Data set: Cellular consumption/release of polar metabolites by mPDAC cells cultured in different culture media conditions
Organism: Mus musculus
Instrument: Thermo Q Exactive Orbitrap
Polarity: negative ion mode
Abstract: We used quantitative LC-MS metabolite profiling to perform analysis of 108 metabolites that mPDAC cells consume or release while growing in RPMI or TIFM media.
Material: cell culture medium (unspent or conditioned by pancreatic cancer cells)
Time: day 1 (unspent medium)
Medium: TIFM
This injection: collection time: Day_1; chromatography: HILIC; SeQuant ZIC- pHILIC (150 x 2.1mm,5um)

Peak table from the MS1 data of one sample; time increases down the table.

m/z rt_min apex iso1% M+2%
668.136 6.72 2.2e4 - -
257.927 6.72 2.0e4 - -
351.059 6.74 4.3e4 - -
115.005 6.74 3.3e4 - -
268.072 6.74 2.7e4 - -
130.052 6.74 2.2e4 - -
535.157 6.74 2.2e4 - -
329.051 6.76 4.0e4 - -
449.028 6.76 3.1e4 - -
142.918 6.76 2.5e4 - -
423.945 6.76 2.3e4 - -
300.873 6.76 2.2e4 - -
126.906 6.78 1.4e5 - -
86.026 6.78 2.2e4 - -
85.005 6.80 2.4e4 - -
668.626 6.80 2.0e4 - -
116.036 6.82 1.1e5 - -
133.047 6.82 4.2e4 - -
401.136 6.82 3.2e4 - -
85.030 6.82 3.0e4 - -
74.025 6.82 2.1e4 - -
244.034 6.84 4.6e4 - -
148.051 6.84 2.8e4 - -
115.922 6.84 2.4e4 - -
159.553 6.86 2.1e4 - -
153.062 6.88 5.6e4 - -
196.049 6.88 2.6e4 - -
377.051 6.90 8.3e4 - -
399.990 6.90 3.8e4 - -
232.028 6.90 2.0e4 - -
100.041 6.90 2.0e4 - -
133.048 6.92 8.2e4 - -
637.966 6.92 3.3e4 - -
94.990 6.92 2.6e4 - -
265.059 6.92 2.2e4 - -
159.494 6.94 3.8e4 - -
299.072 6.94 2.1e4 - -
320.898 6.96 2.8e4 - -
225.066 6.98 5.2e4 - -
328.978 7.00 1.3e5 16 -
